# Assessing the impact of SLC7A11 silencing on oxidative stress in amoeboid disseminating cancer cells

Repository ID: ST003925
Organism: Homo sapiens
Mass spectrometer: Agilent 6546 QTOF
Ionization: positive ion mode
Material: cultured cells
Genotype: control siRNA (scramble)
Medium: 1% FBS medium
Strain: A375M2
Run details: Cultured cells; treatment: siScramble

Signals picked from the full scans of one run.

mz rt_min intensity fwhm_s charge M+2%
576.463 0.16 7.5e4 4 1 -
604.494 0.16 4.4e4 4 1 -
532.436 0.16 3.6e4 4 1 -
101.107 0.18 2.6e4 4 - -
198.939 0.23 7.4e4 5 1 15
140.916 0.23 4.6e4 5 - -
339.372 0.23 3.6e4 6 1 -
143.996 0.23 3.3e4 7 - -
344.874 0.23 3.2e4 5 - -
110.008 0.23 2.8e4 9 - -
128.018 0.23 2.5e4 8 1 18
136.930 0.26 2.4e4 9 - -
126.127 0.33 3.5e4 8 1 -
298.869 0.35 4.1e4 12 1 -
102.925 0.38 4.8e4 30 - -
117.931 0.40 2.6e4 15 - -
126.936 0.40 2.5e4 15 - -
236.899 0.41 4.2e4 13 - -
428.827 0.43 3.9e4 14 - -
118.920 0.45 1.0e5 148 - -
124.086 0.45 3.4e4 18 - -
214.917 0.46 2.3e5 28 - -
116.941 0.48 3.8e4 19 - -
531.405 0.61 2.8e4 20 1 15
376.892 0.65 5.8e4 50 - -
176.979 0.66 2.8e4 13 - -
552.855 0.70 4.9e4 32 - -
566.843 0.71 1.0e5 51 - -
176.970 0.73 3.5e5 44 1 -
352.934 0.75 5.5e4 32 1 -
140.949 0.76 4.6e4 55 - -
158.960 0.78 3.3e5 52 - -
374.906 0.78 5.4e4 27 - -
742.807 0.81 2.9e4 37 1 -
158.968 0.83 2.8e4 56 - -
198.952 0.85 1.3e5 58 - -
550.873 0.85 3.1e4 43 - -
390.880 0.88 1.6e5 95 - -
176.979 0.88 2.8e4 8 - -
922.006 0.95 5.8e4 90 - -
372.870 1.01 2.5e4 82 - -
374.904 1.03 5.0e4 46 - -
764.786 1.05 2.3e4 66 - -
588.824 1.20 2.9e4 90 - -
121.050 1.25 4.9e4 111 1 -
220.934 1.43 3.4e4 117 - -
196.907 1.61 1.6e5 142 - -
412.861 1.61 4.3e4 112 - -
218.939 2.08 2.6e4 101 - -
428.828 2.36 3.9e4 92 1 -
236.899 2.45 4.4e4 79 - -
146.165 2.78 1.1e5 16 1 -
239.966 2.80 6.7e4 13 1 -
198.940 2.81 1.5e5 13 1 16
180.929 2.85 1.0e5 12 1 16
396.873 2.85 3.0e4 12 1 -
110.008 2.86 8.1e4 12 1 15
266.914 2.86 6.5e4 11 1 34
110.959 2.86 5.5e4 10 - -
102.943 2.86 4.4e4 12 - -
100.963 2.86 2.2e4 12 1 -
182.962 2.88 7.1e4 10 - -
406.947 2.91 2.3e4 3 - -
129.138 2.93 7.8e5 6 1 -
112.112 2.93 5.9e5 6 1 -
203.222 2.93 2.7e5 5 1 -
272.943 2.95 2.5e4 4 1 12
226.951 2.98 1.4e5 5 1 2
286.880 2.98 4.2e4 5 - -
430.912 2.98 4.2e4 5 - -
702.861 2.98 3.6e4 5 - -
362.925 2.98 3.4e4 5 - -
770.848 2.98 3.3e4 5 - -
838.835 2.98 3.0e4 5 1 -
264.898 2.98 3.0e4 6 - -
158.963 2.98 2.8e4 5 - -
354.867 2.98 2.8e4 5 - -
490.842 2.98 2.7e4 5 - -
566.887 2.98 2.7e4 5 - -
498.900 2.98 2.6e4 5 - -
634.874 2.98 2.4e4 5 1 -
242.924 2.98 2.3e4 5 - -
422.854 2.98 2.3e4 5 - -
186.911 3.01 7.8e4 4 - -
254.899 3.01 4.3e4 4 - -
164.929 3.03 7.7e4 6 - -
191.040 3.21 2.6e4 6 1 -
280.091 3.23 2.7e5 6 1 2
221.018 3.23 1.3e5 7 1 2
537.193 3.23 1.3e5 4 1 -
166.062 3.23 4.9e4 10 - -
296.065 3.23 3.1e4 7 1 11
515.211 3.23 3.1e4 5 1 -
258.109 3.25 8.4e5 10 1 2
104.107 3.26 4.9e5 9 1 -
184.073 3.26 1.7e5 11 1 -
124.999 3.28 1.2e5 10 1 -
214.006 3.30 1.0e5 7 1 -
192.024 3.30 3.5e4 6 1 -
118.086 3.33 8.5e4 5 1 -
203.052 3.33 3.7e4 9 - -
164.929 3.35 6.5e4 20 - -
137.070 3.40 8.1e5 9 1 1
103.038 3.40 1.2e5 8 1 2
162.112 3.42 6.8e5 8 1 1
102.091 3.42 1.0e5 7 1 -
354.076 3.43 4.5e4 7 1 -
652.051 3.43 2.8e4 7 1 11
426.990 3.43 2.3e4 6 1 -
332.094 3.45 4.9e4 6 1 5
122.071 3.50 2.1e5 5 1 -
144.047 3.50 8.1e4 5 - -
132.076 3.53 9.6e5 5 1 -
114.066 3.53 4.6e4 9 1 -
595.929 3.53 3.0e4 6 1 -
529.983 3.55 1.5e5 7 1 5
551.965 3.55 1.3e5 6 1 4
508.002 3.55 8.6e4 7 1 4
573.947 3.55 6.5e4 6 1 5
132.084 3.57 4.4e4 7 1 10
116.070 3.57 2.3e4 6 - -
146.117 3.58 6.7e4 4 1 -
335.094 3.58 3.0e4 5 1 -
136.061 3.60 9.5e4 5 - -
428.036 3.60 6.7e4 4 1 -
450.017 3.60 5.3e4 5 1 -
112.050 3.60 4.5e4 5 - -
545.978 3.60 3.5e4 7 1 -
346.040 3.60 2.9e4 5 - -
471.999 3.60 2.5e4 6 1 -
271.212 3.62 3.7e5 6 1 1
664.114 3.62 2.1e5 4 1 7
254.186 3.62 1.2e5 6 1 -
396.260 3.62 1.1e5 5 1 3
197.128 3.62 1.1e5 6 1 -
686.096 3.62 9.3e4 5 1 6
484.275 3.62 5.8e4 4 1 -
123.055 3.62 5.7e4 4 1 -
564.048 3.62 5.6e4 4 1 -
160.133 3.62 5.4e4 5 1 -
586.030 3.62 4.5e4 5 1 -
112.112 3.62 4.1e4 5 1 -
348.069 3.62 4.1e4 5 1 -
129.138 3.62 3.7e4 5 1 -
369.248 3.62 3.6e4 5 1 -
542.066 3.62 3.2e4 4 - -
567.960 3.62 2.8e4 9 1 -
183.112 3.62 2.8e4 5 - -
708.078 3.62 2.5e4 5 1 -
200.139 3.62 2.3e4 6 1 -
328.270 3.63 1.1e5 5 1 -
340.269 3.63 3.4e4 5 1 -
453.317 3.63 3.2e4 5 1 -
619.165 3.63 2.6e4 5 1 -
641.146 3.63 2.6e4 5 1 -
204.122 3.65 7.3e5 5 1 1
144.101 3.65 1.4e5 5 1 -
145.049 3.65 8.5e4 5 1 -
283.212 3.65 5.1e4 5 1 -
202.179 3.67 2.9e4 5 1 -
164.929 3.68 2.6e4 11 - -
242.916 3.73 3.9e4 36 - -
134.060 3.75 1.0e5 12 1 -
124.075 3.75 5.2e4 10 1 -
152.070 3.77 1.7e5 12 1 -
170.081 3.80 2.2e4 12 1 -
202.924 3.87 2.3e4 81 - -
300.166 3.88 4.3e4 8 1 -
258.109 3.92 8.9e4 16 1 2
118.920 4.08 4.8e4 33 - -
236.899 4.10 3.8e4 27 - -
110.975 4.25 6.8e4 6 1 -
330.928 4.25 5.4e4 7 1 -
220.018 4.25 3.2e4 5 - -
389.965 4.25 2.7e4 6 1 10
154.965 4.27 1.0e5 6 1 -
198.037 4.27 9.0e4 5 1 -
204.122 4.27 8.2e4 6 1 -
270.975 4.27 7.6e4 5 1 -
123.055 4.27 3.2e4 6 - -
330.012 4.27 2.7e4 5 1 -
133.031 4.28 1.0e5 5 1 5
215.015 4.28 8.5e4 5 1 -
104.052 4.28 7.8e4 5 - -
150.058 4.28 7.0e4 5 1 6
198.952 4.28 6.3e4 164 - -
102.055 4.28 4.8e4 4 - -
346.991 4.28 4.2e4 4 1 -
236.997 4.28 3.5e4 6 - -
152.070 4.30 4.1e5 6 1 1
134.060 4.30 2.0e5 6 1 -
124.075 4.30 8.2e4 6 1 -
170.081 4.30 7.5e4 6 1 -
220.934 4.30 5.3e4 69 - -
406.944 4.30 4.8e4 6 1 7
158.153 4.30 2.5e4 5 - -
273.051 4.33 7.6e4 12 1 7
295.032 4.35 6.3e4 11 1 -
289.015 4.35 5.3e4 10 1 7
251.069 4.35 5.3e4 12 1 5
